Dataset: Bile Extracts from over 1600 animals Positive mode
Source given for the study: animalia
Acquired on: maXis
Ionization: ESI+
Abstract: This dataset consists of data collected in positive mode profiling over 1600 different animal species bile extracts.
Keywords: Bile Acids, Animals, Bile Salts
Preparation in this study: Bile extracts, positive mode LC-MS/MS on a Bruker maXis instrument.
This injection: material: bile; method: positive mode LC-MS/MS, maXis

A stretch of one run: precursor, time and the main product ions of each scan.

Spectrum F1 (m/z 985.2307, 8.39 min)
[985.2432,100.0%]
[431.0676,8.5%]
[359.0316,8.3%]
[299.0618,11.8%]
[239.0964,14.9%]
[226.9509,13.9%]
[216.9171,8.9%]
[200.9550,14.9%]
[184.0738,8.5%]
[167.0601,11.8%]

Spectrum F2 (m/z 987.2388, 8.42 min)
[987.2354,100.0%]
[985.2310,72.9%]
[985.0499,5.7%]
[782.5888,4.5%]
[723.5006,5.9%]
[514.8821,5.0%]
[326.9014,4.3%]
[226.9404,14.8%]
[218.9205,5.8%]
[146.9873,4.5%]

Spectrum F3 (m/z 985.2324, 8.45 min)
[985.2312,100.0%]
[782.5618,5.5%]
[359.0251,6.7%]
[299.0610,10.9%]
[240.0900,7.0%]
[239.0954,13.3%]
[226.9536,18.9%]
[216.9268,6.4%]
[158.9569,5.7%]
[146.9747,6.1%]

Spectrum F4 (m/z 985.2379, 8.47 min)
[985.2319,100.0%]
[782.5541,11.8%]
[431.0956,8.8%]
[355.0786,9.1%]
[299.0471,7.7%]
[239.0921,18.9%]
[226.9448,9.2%]
[225.0381,10.4%]
[216.9214,9.7%]
[200.9454,8.0%]

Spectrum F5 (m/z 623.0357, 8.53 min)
[623.0306,97.1%]
[558.0229,39.9%]
[557.9714,13.9%]
[541.0167,20.4%]
[540.0034,100.0%]
[477.9924,30.1%]
[475.9969,19.7%]
[455.9931,19.9%]
[415.9762,16.8%]
[393.9690,19.1%]

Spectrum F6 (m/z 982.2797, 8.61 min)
[430.0978,52.4%]
[429.0641,65.6%]
[415.0152,42.8%]
[359.0259,70.6%]
[355.0612,100.0%]
[299.0644,88.7%]
[281.0468,46.3%]
[239.0896,71.4%]
[225.0451,47.2%]
[200.9580,45.5%]

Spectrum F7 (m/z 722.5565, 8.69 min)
[722.5524,100.0%]
[653.4916,2.6%]
[331.0201,2.6%]
[226.9539,6.2%]
[218.9236,5.2%]
[216.9223,8.6%]
[206.8908,2.6%]
[200.9509,8.7%]
[190.9249,3.4%]
[184.0721,8.7%]

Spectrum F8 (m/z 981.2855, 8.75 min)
[429.0893,45.1%]
[429.0575,25.8%]
[415.0436,29.0%]
[359.0303,49.6%]
[356.0646,24.5%]
[355.0686,48.4%]
[299.0598,100.0%]
[239.0912,45.3%]
[225.0418,32.3%]
[167.0594,24.7%]

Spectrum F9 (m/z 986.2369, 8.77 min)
[986.2375,100.0%]
[783.5762,3.4%]
[782.5707,4.5%]
[429.0944,3.9%]
[359.0216,4.6%]
[355.0766,3.6%]
[299.0643,7.9%]
[226.9474,5.6%]
[167.0573,6.7%]
[158.9664,5.1%]

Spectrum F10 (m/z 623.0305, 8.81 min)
[623.0309,76.7%]
[558.0140,31.8%]
[540.0033,100.0%]
[477.9910,41.0%]
[475.9888,28.5%]
[455.9905,26.2%]
[413.9753,20.3%]
[393.9679,26.6%]
[331.9531,20.1%]
[226.9524,23.3%]

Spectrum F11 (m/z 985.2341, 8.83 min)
[985.2366,100.0%]
[429.0764,5.3%]
[359.0321,8.0%]
[356.0657,5.1%]
[355.0707,9.9%]
[300.0616,5.2%]
[299.0630,9.4%]
[226.9526,12.4%]
[200.9542,5.5%]
[167.0503,6.7%]

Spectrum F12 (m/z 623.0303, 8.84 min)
[623.0273,69.4%]
[558.0167,33.7%]
[540.0061,100.0%]
[477.9798,28.5%]
[475.9944,17.6%]
[455.9917,15.6%]
[413.9776,15.3%]
[393.9673,19.2%]
[331.9504,18.2%]
[226.9537,23.8%]

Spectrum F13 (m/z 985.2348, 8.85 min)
[985.2353,100.0%]
[782.5778,7.0%]
[359.0319,9.1%]
[356.0692,6.1%]
[355.0694,7.3%]
[299.0626,8.4%]
[239.0951,11.9%]
[226.9477,9.6%]
[167.0609,7.1%]
[158.9668,6.3%]

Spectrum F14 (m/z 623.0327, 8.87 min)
[623.0386,73.7%]
[558.0253,26.1%]
[540.0093,100.0%]
[477.9920,38.4%]
[475.9862,22.5%]
[413.9646,16.2%]
[393.9724,29.9%]
[351.9567,16.0%]
[331.9515,21.6%]
[226.9449,20.0%]

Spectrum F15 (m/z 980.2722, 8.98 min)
[429.0910,34.7%]
[415.0361,30.1%]
[359.0321,50.8%]
[355.0677,48.6%]
[299.0612,100.0%]
[239.0947,81.5%]
[226.9476,63.3%]
[225.0437,30.0%]
[200.9514,29.7%]
[158.9548,31.1%]

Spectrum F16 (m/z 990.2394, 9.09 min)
[990.2330,18.3%]
[988.2333,83.0%]
[988.1013,7.3%]
[987.2401,100.0%]
[987.0709,8.0%]
[986.2277,51.2%]
[986.1227,8.0%]
[226.9450,12.8%]
[218.9129,6.4%]
[216.9216,6.4%]

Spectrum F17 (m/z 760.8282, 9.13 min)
[352.8931,12.3%]
[226.9525,40.0%]
[218.9220,11.1%]
[216.9198,29.8%]
[216.8861,3.4%]
[200.9411,4.6%]
[185.0763,12.0%]
[184.0735,100.0%]
[158.9670,3.9%]
[107.9560,3.1%]

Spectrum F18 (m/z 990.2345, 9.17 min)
[990.2365,18.6%]
[988.2337,63.2%]
[987.2302,100.0%]
[987.0639,6.1%]
[986.2373,57.2%]
[985.9963,4.9%]
[294.9371,5.4%]
[226.9516,15.2%]
[216.9253,9.1%]
[158.9586,9.4%]

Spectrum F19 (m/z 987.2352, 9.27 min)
[987.2391,100.0%]
[985.2331,87.3%]
[985.1151,9.1%]
[985.0751,8.5%]
[985.0135,5.5%]
[782.5723,5.6%]
[300.0550,5.5%]
[239.0946,4.8%]
[226.9286,4.9%]
[216.9169,8.7%]

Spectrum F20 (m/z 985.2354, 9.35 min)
[985.2327,100.0%]
[359.0154,6.4%]
[356.0753,6.2%]
[355.0687,8.6%]
[300.0553,9.0%]
[299.0652,18.0%]
[239.0911,10.3%]
[226.9497,23.6%]
[218.9123,9.2%]
[216.9233,10.9%]

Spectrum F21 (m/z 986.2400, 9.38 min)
[986.2407,100.0%]
[359.0221,6.8%]
[357.0671,5.5%]
[352.8960,5.9%]
[301.0486,5.9%]
[299.0628,7.3%]
[239.1005,7.0%]
[226.9516,9.0%]
[216.9238,6.8%]
[167.0578,6.8%]

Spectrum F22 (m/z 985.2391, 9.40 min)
[985.2394,100.0%]
[360.0311,9.1%]
[359.0321,9.3%]
[356.0629,7.9%]
[355.0666,9.1%]
[299.0575,9.3%]
[239.0948,13.4%]
[226.9487,11.6%]
[225.0395,13.3%]
[167.0519,8.9%]

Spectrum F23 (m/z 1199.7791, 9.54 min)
[1199.7808,100.0%]
[1197.8024,3.3%]
[1197.7036,4.6%]
[627.5267,2.5%]
[546.8433,2.7%]
[362.9268,4.4%]
[354.8986,2.7%]
[299.0645,3.3%]
[226.9505,9.1%]
[216.9215,3.5%]

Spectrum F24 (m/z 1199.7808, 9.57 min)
[1199.7804,100.0%]
[656.7933,7.4%]
[596.7575,8.8%]
[522.8329,10.2%]
[420.8848,7.1%]
[294.9428,8.1%]
[226.9495,37.7%]
[216.9182,21.8%]
[176.0702,7.8%]
[158.9641,11.5%]

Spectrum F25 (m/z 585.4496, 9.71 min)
[585.4495,100.0%]
[529.4008,10.5%]
[293.1749,6.0%]
[283.2673,5.5%]
[226.9538,11.8%]
[216.9246,8.3%]
[206.8932,4.9%]
[200.9398,6.0%]
[176.0642,10.9%]
[158.9622,7.5%]

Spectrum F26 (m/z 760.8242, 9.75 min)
[362.9168,6.1%]
[354.8942,5.8%]
[352.8904,8.4%]
[294.9331,7.1%]
[226.9519,100.0%]
[218.9215,15.4%]
[216.9216,63.9%]
[184.0657,13.0%]
[176.0707,6.1%]
[158.9627,18.7%]

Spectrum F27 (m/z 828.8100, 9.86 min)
[430.9159,6.5%]
[420.8911,13.0%]
[420.8633,8.1%]
[362.9218,10.6%]
[352.9008,20.8%]
[294.9327,8.6%]
[226.9520,100.0%]
[218.9239,9.5%]
[216.9188,42.5%]
[158.9657,11.8%]

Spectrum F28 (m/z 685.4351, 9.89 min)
[685.4346,100.0%]
[216.9217,0.5%]

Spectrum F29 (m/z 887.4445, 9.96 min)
[615.4887,4.3%]
[615.4528,4.5%]
[420.8719,4.6%]
[352.8853,4.3%]
[294.9288,4.5%]
[227.9598,4.2%]
[226.9511,100.0%]
[226.8765,4.5%]
[216.9202,10.7%]
[158.9653,32.3%]

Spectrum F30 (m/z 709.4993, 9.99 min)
[643.4908,14.0%]
[642.5142,44.7%]
[641.5068,100.0%]
[641.4309,15.1%]
[495.2581,10.5%]
[327.2170,6.9%]
[226.9462,18.4%]
[218.9188,8.9%]
[200.9541,8.6%]
[158.9658,18.2%]

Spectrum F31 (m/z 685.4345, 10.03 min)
[685.4340,100.0%]
[617.4927,3.3%]
[616.4977,15.9%]
[616.4302,4.9%]
[615.4957,30.8%]
[615.3931,4.6%]
[226.9501,8.9%]
[218.9257,4.1%]
[216.9220,8.4%]
[208.8904,2.2%]

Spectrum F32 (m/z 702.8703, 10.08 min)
[430.9165,3.1%]
[362.9340,9.2%]
[312.0363,3.0%]
[294.9384,10.3%]
[227.9526,4.3%]
[226.9526,100.0%]
[216.9194,6.4%]
[158.9627,29.6%]
[135.0028,2.4%]
[132.9935,2.8%]

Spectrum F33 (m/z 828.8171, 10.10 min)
[609.1976,14.3%]
[420.8864,13.8%]
[362.9260,12.0%]
[352.9046,32.4%]
[294.9450,12.5%]
[284.9115,13.2%]
[226.9524,100.0%]
[218.9224,18.9%]
[216.9260,64.6%]
[158.9651,21.8%]

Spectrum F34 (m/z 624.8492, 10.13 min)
[623.0339,25.4%]
[622.0271,100.0%]
[621.9785,24.8%]
[558.0288,11.6%]
[540.0108,19.5%]
[393.9476,10.1%]
[226.9502,99.6%]
[218.9189,28.8%]
[216.9233,47.2%]
[158.9635,49.4%]

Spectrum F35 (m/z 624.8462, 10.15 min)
[623.0288,22.6%]
[622.0288,100.0%]
[539.9813,8.4%]
[477.9857,7.2%]
[455.9812,7.9%]
[226.9514,51.4%]
[218.9206,15.5%]
[216.9227,36.6%]
[200.9497,7.4%]
[158.9629,26.2%]

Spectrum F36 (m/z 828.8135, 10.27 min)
[694.5501,9.6%]
[420.8848,12.6%]
[420.8486,9.4%]
[362.9284,10.1%]
[352.8915,25.9%]
[226.9520,100.0%]
[218.9202,25.4%]
[216.9245,34.4%]
[216.8891,9.5%]
[158.9648,28.3%]

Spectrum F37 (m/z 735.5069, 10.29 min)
[669.5423,11.1%]
[668.5321,32.2%]
[667.5194,100.0%]
[294.9366,4.5%]
[270.9690,5.3%]
[226.9498,28.6%]
[216.9205,11.8%]
[200.9488,14.2%]
[200.9155,5.1%]
[176.0643,5.1%]

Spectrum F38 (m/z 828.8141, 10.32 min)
[430.9153,11.9%]
[420.8733,11.6%]
[362.9215,13.5%]
[352.9016,12.0%]
[294.9446,11.4%]
[227.9474,10.5%]
[226.9486,100.0%]
[218.9265,11.7%]
[216.9183,39.6%]
[158.9633,11.1%]

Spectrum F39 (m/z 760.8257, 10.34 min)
[362.9224,9.7%]
[352.8897,17.2%]
[284.9024,8.7%]
[226.9492,100.0%]
[226.9008,8.8%]
[218.9154,21.1%]
[217.9211,7.7%]
[216.9141,35.0%]
[184.0774,12.2%]
[158.9654,28.6%]

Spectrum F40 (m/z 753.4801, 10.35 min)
[619.5286,7.7%]
[619.4597,5.5%]
[618.5137,36.7%]
[617.5057,100.0%]
[617.4084,13.3%]
[344.8649,5.2%]
[226.9524,18.2%]
[218.9121,4.8%]
[216.9221,18.2%]
[158.9618,6.3%]

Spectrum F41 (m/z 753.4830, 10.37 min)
[709.3743,6.1%]
[709.3361,4.6%]
[619.5146,12.1%]
[618.5038,40.3%]
[617.5101,100.0%]
[352.8987,5.1%]
[226.9503,22.7%]
[218.9227,6.6%]
[216.9136,15.2%]
[158.9607,27.0%]

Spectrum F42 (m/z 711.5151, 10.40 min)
[645.5101,9.2%]
[644.5195,35.0%]
[643.5313,100.0%]
[643.4136,8.4%]
[430.9174,4.1%]
[327.2235,5.8%]
[327.1897,4.2%]
[242.9387,4.2%]
[226.9525,25.1%]
[176.0636,7.7%]

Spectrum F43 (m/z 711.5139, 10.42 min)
[645.5273,14.7%]
[644.5280,57.6%]
[644.4559,14.3%]
[643.5240,100.0%]
[361.2672,6.2%]
[329.2440,9.4%]
[226.9488,20.4%]
[216.9281,8.9%]
[200.9592,7.7%]
[158.9646,7.8%]

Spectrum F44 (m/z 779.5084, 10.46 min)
[645.5256,14.2%]
[644.5390,44.8%]
[644.4542,9.6%]
[643.5239,100.0%]
[643.4032,13.7%]
[243.9460,4.2%]
[226.9427,11.7%]
[218.9226,6.6%]
[216.9181,5.4%]
[158.9679,7.2%]

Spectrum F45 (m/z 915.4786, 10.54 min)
[430.9100,9.7%]
[362.9226,6.0%]
[336.9153,6.6%]
[294.9377,14.1%]
[226.9507,100.0%]
[226.9147,11.1%]
[176.0589,5.7%]
[162.0452,6.6%]
[158.9634,77.9%]
[134.9987,5.6%]

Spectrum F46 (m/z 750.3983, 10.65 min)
[712.3792,20.4%]
[711.3789,49.0%]
[710.3711,51.9%]
[710.2653,5.3%]
[709.3792,100.0%]
[693.3518,6.5%]
[270.9744,5.2%]
[226.9528,13.9%]
[216.9227,8.5%]
[158.9690,6.0%]

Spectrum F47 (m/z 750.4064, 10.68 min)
[750.4160,2.9%]
[713.3872,2.7%]
[712.3839,19.3%]
[712.2661,3.5%]
[711.3831,54.2%]
[710.3820,59.8%]
[709.3766,100.0%]
[709.2393,6.5%]
[693.3503,3.3%]
[226.9418,4.8%]

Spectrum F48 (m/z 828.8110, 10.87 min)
[420.8822,10.1%]
[362.9278,15.5%]
[352.8996,24.1%]
[294.9375,13.1%]
[226.9514,100.0%]
[226.9168,18.4%]
[218.9134,16.0%]
[216.9215,24.0%]
[200.9541,9.4%]
[158.9660,24.2%]

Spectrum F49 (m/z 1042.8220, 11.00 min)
[634.8749,11.8%]
[566.8968,13.6%]
[498.9091,30.1%]
[430.9101,63.5%]
[362.9309,43.1%]
[362.9008,25.0%]
[294.9393,10.5%]
[226.9531,100.0%]
[216.9227,9.6%]
[158.9638,14.5%]

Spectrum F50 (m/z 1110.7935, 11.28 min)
[770.8425,20.7%]
[702.8682,13.2%]
[634.8805,14.1%]
[566.8771,36.8%]
[498.8972,27.9%]
[498.8613,12.5%]
[430.9178,82.0%]
[362.9248,46.5%]
[294.9391,30.3%]
[226.9517,100.0%]

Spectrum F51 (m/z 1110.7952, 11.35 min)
[702.8705,11.3%]
[634.8979,14.7%]
[566.8963,21.2%]
[566.8600,34.0%]
[498.8999,58.2%]
[498.8472,10.4%]
[430.9120,65.2%]
[362.9246,39.1%]
[294.9240,18.0%]
[226.9502,100.0%]

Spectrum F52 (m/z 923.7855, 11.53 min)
[515.8892,9.2%]
[515.8497,9.4%]
[430.9108,9.8%]
[379.9012,10.0%]
[362.9254,19.6%]
[312.0415,11.8%]
[311.0063,15.1%]
[294.9383,16.6%]
[243.9461,10.8%]
[226.9505,100.0%]

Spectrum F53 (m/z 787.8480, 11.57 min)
[362.9070,8.3%]
[312.0391,13.5%]
[309.9851,8.6%]
[270.9795,9.1%]
[243.9436,18.4%]
[227.9462,9.5%]
[226.9491,100.0%]
[184.0724,9.4%]
[176.0658,17.6%]
[158.9552,14.6%]

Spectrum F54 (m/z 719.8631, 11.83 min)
[648.5633,7.9%]
[362.9301,13.6%]
[312.0425,11.1%]
[312.0157,15.0%]
[310.9961,8.3%]
[270.9813,7.1%]
[243.9441,25.7%]
[226.9521,100.0%]
[176.0649,21.0%]
[158.9622,26.8%]

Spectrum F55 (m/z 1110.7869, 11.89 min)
[770.8644,10.5%]
[702.8511,22.4%]
[634.8813,21.6%]
[566.8973,26.6%]
[498.8982,40.4%]
[430.9137,87.7%]
[362.9245,43.4%]
[294.9412,18.4%]
[270.9753,11.2%]
[226.9489,100.0%]

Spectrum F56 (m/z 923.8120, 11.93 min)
[447.9062,13.6%]
[430.8900,12.4%]
[379.9014,7.4%]
[362.9180,21.3%]
[312.0439,12.9%]
[311.9291,10.6%]
[294.9384,14.4%]
[243.9382,7.7%]
[226.9516,100.0%]
[176.0725,7.7%]

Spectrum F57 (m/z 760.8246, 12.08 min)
[420.8864,7.9%]
[352.8985,29.1%]
[294.9405,7.9%]
[284.9052,10.6%]
[270.9739,9.5%]
[226.9498,100.0%]
[218.9265,21.2%]
[216.9216,52.5%]
[200.9508,17.4%]
[158.9674,18.2%]

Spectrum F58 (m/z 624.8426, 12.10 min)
[623.0375,17.7%]
[622.0296,100.0%]
[539.9904,11.5%]
[475.9929,9.5%]
[413.9619,8.0%]
[226.9495,39.3%]
[218.9235,11.6%]
[216.9216,51.0%]
[200.9542,12.4%]
[158.9606,33.3%]

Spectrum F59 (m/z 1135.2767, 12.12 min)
[1135.2780,100.0%]
[1133.2704,74.7%]
[430.9099,7.6%]
[420.8815,4.9%]
[362.9283,9.2%]
[336.9214,4.8%]
[226.9512,36.2%]
[226.9184,5.8%]
[216.9235,4.7%]
[158.9667,7.7%]

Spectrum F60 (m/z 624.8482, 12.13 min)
[623.0330,15.6%]
[622.0283,100.0%]
[540.0057,17.8%]
[477.9886,11.2%]
[393.9528,9.0%]
[226.9506,53.5%]
[218.9240,18.2%]
[216.9210,42.1%]
[200.9511,11.8%]
[158.9654,27.0%]

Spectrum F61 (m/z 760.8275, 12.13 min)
[420.8806,10.4%]
[362.9312,6.1%]
[352.8900,12.8%]
[294.9402,9.1%]
[226.9505,100.0%]
[218.9209,18.2%]
[216.9218,50.4%]
[200.9435,9.0%]
[184.0717,46.5%]
[158.9626,19.6%]

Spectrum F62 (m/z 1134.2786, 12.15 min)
[1134.2738,100.0%]
[430.9168,3.7%]
[420.8619,2.8%]
[362.9272,3.9%]
[352.8961,3.3%]
[294.9171,2.8%]
[226.9506,20.9%]
[216.9259,5.3%]
[200.9541,3.2%]
[158.9603,11.7%]

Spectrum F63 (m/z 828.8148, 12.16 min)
[420.8752,19.7%]
[362.9221,11.7%]
[352.8988,23.4%]
[294.9369,18.8%]
[284.9041,12.0%]
[226.9483,100.0%]
[218.9191,10.4%]
[216.9233,72.8%]
[200.9477,11.1%]
[158.9656,25.0%]

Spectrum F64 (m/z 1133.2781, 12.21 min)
[1133.2798,100.0%]
[453.8845,6.1%]
[430.9162,10.1%]
[420.8844,4.2%]
[362.9270,9.1%]
[317.9021,4.3%]
[294.9398,3.9%]
[227.9525,3.9%]
[226.9497,42.0%]
[158.9599,12.3%]

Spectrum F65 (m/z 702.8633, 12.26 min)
[430.9151,5.1%]
[362.9251,12.9%]
[294.9387,3.4%]
[227.9526,5.4%]
[226.9503,100.0%]
[158.9633,19.0%]

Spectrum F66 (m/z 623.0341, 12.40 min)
[623.0268,68.1%]
[558.0152,25.2%]
[540.0092,100.0%]
[477.9886,32.7%]
[475.9915,25.2%]
[455.9892,22.9%]
[415.9701,12.3%]
[413.9760,11.5%]
[393.9719,16.8%]
[331.9543,10.3%]

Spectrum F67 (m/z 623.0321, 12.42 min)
[623.0336,81.6%]
[558.0139,37.9%]
[540.0053,100.0%]
[477.9876,48.0%]
[475.9959,26.4%]
[455.9876,18.5%]
[415.9734,13.8%]
[413.9760,15.8%]
[393.9719,27.5%]
[331.9518,12.8%]

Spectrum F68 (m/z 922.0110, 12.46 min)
[922.0172,100.0%]
[566.9828,4.1%]
[434.8633,4.3%]
[306.8947,8.4%]
[304.8759,4.6%]
[301.1424,27.0%]

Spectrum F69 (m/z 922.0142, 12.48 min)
[922.0196,100.0%]
[886.1368,3.9%]
[789.9911,3.8%]
[784.8436,4.8%]
[737.0093,5.5%]
[730.5284,5.2%]
[621.9003,4.1%]
[302.1336,6.1%]
[301.1440,25.6%]

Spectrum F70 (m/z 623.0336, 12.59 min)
[623.0333,100.0%]
[558.0201,29.9%]
[541.0076,12.1%]
[540.0081,92.1%]
[477.9880,32.4%]
[475.9929,20.1%]
[455.9873,17.4%]
[415.9690,13.0%]
[413.9791,12.2%]
[393.9717,21.3%]

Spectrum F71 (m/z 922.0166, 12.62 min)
[922.0123,100.0%]
[789.9972,3.7%]
[710.8849,2.8%]
[705.9654,3.4%]
[622.0312,4.2%]
[302.1459,6.0%]
[301.1438,25.2%]
[301.1064,9.4%]
[301.0399,2.2%]
[254.8899,3.6%]

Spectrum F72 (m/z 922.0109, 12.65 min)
[922.0135,100.0%]
[856.9350,2.5%]
[789.9623,2.4%]
[711.6836,2.5%]
[677.9775,4.3%]
[623.0242,2.4%]
[622.0082,2.5%]
[612.2634,2.1%]
[301.1382,23.0%]
[137.0704,2.7%]

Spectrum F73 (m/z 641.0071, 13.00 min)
[602.0112,100.0%]
[539.9571,33.5%]
[437.9334,30.3%]
[232.9215,33.0%]
[219.1067,38.4%]

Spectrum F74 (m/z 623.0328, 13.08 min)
[623.0328,97.2%]
[558.0173,35.2%]
[540.0055,100.0%]
[477.9883,43.1%]
[475.9943,26.3%]
[455.9875,21.7%]
[415.9729,15.0%]
[413.9785,15.8%]
[393.9692,24.7%]
[331.9533,12.6%]

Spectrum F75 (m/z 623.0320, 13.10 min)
[623.0322,95.1%]
[558.0153,34.1%]
[540.0065,100.0%]
[477.9903,41.4%]
[475.9937,25.5%]
[455.9857,23.7%]
[415.9695,14.1%]
[413.9770,14.0%]
[393.9691,22.9%]
[331.9521,13.8%]

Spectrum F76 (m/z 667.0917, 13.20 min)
[623.0289,31.2%]
[622.0269,100.0%]
[621.8953,5.8%]
[621.8085,4.2%]
[582.0231,4.0%]
[540.0091,15.4%]
[491.7879,4.1%]
[477.9777,5.5%]
[475.9935,7.3%]
[119.0871,4.2%]

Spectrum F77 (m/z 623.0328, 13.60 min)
[623.0316,94.0%]
[558.0170,34.3%]
[541.0087,13.2%]
[540.0059,100.0%]
[477.9886,35.3%]
[475.9949,22.9%]
[455.9880,18.7%]
[415.9731,14.0%]
[413.9756,15.5%]
[393.9704,23.7%]

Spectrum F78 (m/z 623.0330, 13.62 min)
[623.0327,95.0%]
[558.0181,34.7%]
[541.0087,13.4%]
[540.0059,100.0%]
[477.9904,39.6%]
[475.9927,21.7%]
[455.9869,21.0%]
[415.9739,13.6%]
[413.9773,14.9%]
[393.9702,25.1%]

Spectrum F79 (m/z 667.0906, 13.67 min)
[624.0515,6.0%]
[623.0386,16.3%]
[623.0024,7.1%]
[622.9368,4.4%]
[622.0290,100.0%]
[540.0067,16.4%]
[477.9861,6.2%]
[475.9816,5.7%]
[414.9510,4.1%]
[413.9683,6.3%]
